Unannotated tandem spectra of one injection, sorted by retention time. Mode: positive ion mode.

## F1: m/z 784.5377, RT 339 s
Product m/z  norm. int.
184.0725  56
186.0784  6
219.1733  97
313.2769  9
599.5028  100
601.4917  5
625.5178  22
643.4795  12
711.5367  4
724.5342  6
725.4629  6
726.5010  5
728.4806  5
741.4393  6
766.5209  8
766.5505  10
766.5723  7
767.5452  9

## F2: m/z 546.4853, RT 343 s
Product m/z  norm. int.
71.0882  6
83.0858  6
88.1114  3
100.1132  100
447.3843  4
528.4464  19
528.4788  8
529.3657  11

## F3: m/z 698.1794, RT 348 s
Product m/z  norm. int.
119.0864  16
135.0798  3
267.2676  14
395.3159  4
413.3254  40
521.1425  9
529.3892  26
547.3986  83
561.3754  3
594.1696  14
638.1556  69
656.1761  5
681.4722  100
698.1771  45

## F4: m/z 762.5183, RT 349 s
Product m/z  norm. int.
184.0735  23
577.5187  100
615.1882  7
617.1819  7
621.4875  59
704.5267  5
704.5764  5

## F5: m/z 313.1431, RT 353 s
Product m/z  norm. int.
65.0410  6
91.0561  69
110.0587  3
121.0299  8
149.0221  100
205.0843  34
239.0681  4
253.1164  3
296.1564  11
313.1476  59

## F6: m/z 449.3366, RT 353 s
Product m/z  norm. int.
59.0629  62
350.3358  1
366.1781  9
408.3418  6
431.3719  3
449.3396  100

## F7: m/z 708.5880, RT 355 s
Product m/z  norm. int.
184.0728  13
185.0783  8
186.0791  15
187.0818  7
188.0833  2
277.2130  1
649.4818  1
673.5707  1
708.5826  100

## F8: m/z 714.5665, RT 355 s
Product m/z  norm. int.
184.0736  39
542.4888  24
543.4940  3
573.4868  22
599.4947  3
666.4821  42
667.4888  5
703.5750  100
704.5773  20

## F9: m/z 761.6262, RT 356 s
Product m/z  norm. int.
184.0735  25
703.5751  100
761.6248  19

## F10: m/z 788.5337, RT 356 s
Product m/z  norm. int.
184.0728  3
361.2743  4
603.5344  44
647.5024  69
730.5418  3
788.5294  100

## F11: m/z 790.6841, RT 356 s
Product m/z  norm. int.
184.0732  39
362.2751  3
369.3514  21
404.3891  7
603.5201  3
603.5399  3
604.5439  7
605.5391  28
647.5167  3
648.5092  8
649.5096  50
703.5733  100
756.5554  2
778.5424  3
790.6818  3

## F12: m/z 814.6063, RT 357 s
Product m/z  norm. int.
184.0736  14
341.3077  4
342.3104  5
343.3106  3
627.5351  11
628.5381  16
629.5419  99
755.4697  2
756.5539  100
806.5661  3

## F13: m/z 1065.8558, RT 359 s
Product m/z  norm. int.
184.0739  13
542.4899  4
666.4834  11
703.5737  100
704.5787  14
725.5540  71
726.5596  7
1065.8467  41

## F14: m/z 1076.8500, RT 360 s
Product m/z  norm. int.
542.4911  5
666.4838  16
725.5570  100
726.5607  14
1076.8385  58

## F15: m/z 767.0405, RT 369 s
Product m/z  norm. int.
184.0735  48
568.4990  15
568.5172  12
583.4737  20
584.4716  12
621.4880  28
626.5269  12
692.5052  13
708.4707  23
708.5479  19
725.5611  19
728.5142  46
729.5183  17
729.5911  76
745.4818  19
751.5712  100
756.5585  10
767.0424  66

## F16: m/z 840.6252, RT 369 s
Product m/z  norm. int.
184.0734  9
655.5577  13
782.5677  100

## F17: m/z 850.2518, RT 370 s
Product m/z  norm. int.
184.0738  3
223.0668  4
266.9984  4
281.0522  11
297.0847  3
341.0177  8
355.0708  39
371.1016  29
415.0396  2
429.0894  14
445.1203  17
463.1263  2
503.1064  6
519.1437  2
577.1375  4
806.5576  3
815.2158  13
850.2538  100

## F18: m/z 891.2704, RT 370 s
Product m/z  norm. int.
59.0626  7
184.0694  14
613.5495  4
614.5414  12
707.5591  3
725.0562  7
728.5056  2
729.5248  3
751.5709  3
808.5569  8
828.5496  6
832.5782  9
832.6079  2
833.5887  100
873.6583  2
874.5576  4
874.5930  3
891.2761  76

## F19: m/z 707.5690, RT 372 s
Product m/z  norm. int.
125.0001  3
184.0736  100
185.0768  29
186.0782  7

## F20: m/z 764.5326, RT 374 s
Product m/z  norm. int.
313.2750  2
579.5343  69
623.5024  100
764.5250  54

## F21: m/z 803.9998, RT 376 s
Product m/z  norm. int.
146.9813  3
184.0730  50
185.0760  7
599.5193  3
621.4821  36
717.5820  4
745.4750  34
782.5654  75
783.5710  100
784.5742  52

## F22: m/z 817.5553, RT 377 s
Product m/z  norm. int.
184.0715  35
550.3249  3
645.4764  15
646.4897  5
717.5882  10
759.5692  16
769.4810  13
770.4554  3
770.4849  3
783.5838  3
784.5844  4
805.5491  8
806.5634  100
807.5610  17
808.5781  5
809.5641  3
809.5906  5
810.5984  3

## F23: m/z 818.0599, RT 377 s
Product m/z  norm. int.
184.0708  41
185.0794  8
550.3244  5
645.4840  18
646.4796  8
646.4976  5
759.5622  19
769.4711  25
770.4673  21
782.5648  10
783.5722  5
804.5281  6
804.5643  6
806.5312  15
806.5670  96
807.5692  100
808.5699  26
818.0577  23

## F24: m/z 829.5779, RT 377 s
Product m/z  norm. int.
184.0733  6
624.5051  9
645.4825  13
646.4833  85
769.4729  10
770.4791  100
808.5902  3
809.5800  3

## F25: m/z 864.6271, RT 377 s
Product m/z  norm. int.
184.0730  11
806.5681  100
864.6191  21

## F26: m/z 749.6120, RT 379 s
Product m/z  norm. int.
184.0727  34
361.2747  8
362.2770  9
388.2611  6
389.2641  5
485.2820  1
608.5127  8
731.5204  1
739.5688  1
740.5784  1
749.6154  100

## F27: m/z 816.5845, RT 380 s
Product m/z  norm. int.
184.0723  22
631.5571  4
758.5692  100
782.5704  12
783.5724  10

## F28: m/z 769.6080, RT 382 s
Product m/z  norm. int.
184.0740  16
575.5075  3
579.5361  10
580.5392  100
597.4865  9
721.4788  11
752.5528  7
758.5703  75
759.5704  18
760.5743  3
761.5773  3

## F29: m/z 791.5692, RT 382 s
Product m/z  norm. int.
184.0742  15
605.5524  6
606.5549  61
649.5204  6
650.5236  100
758.5673  10
759.5744  6
782.5710  37
783.5747  38
784.5777  4

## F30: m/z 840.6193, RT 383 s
Product m/z  norm. int.
184.0739  8
655.5664  100
782.5706  66

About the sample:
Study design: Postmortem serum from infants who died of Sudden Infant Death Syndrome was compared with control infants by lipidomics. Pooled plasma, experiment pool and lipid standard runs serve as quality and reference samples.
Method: positive mode
Run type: pooled QC
Project: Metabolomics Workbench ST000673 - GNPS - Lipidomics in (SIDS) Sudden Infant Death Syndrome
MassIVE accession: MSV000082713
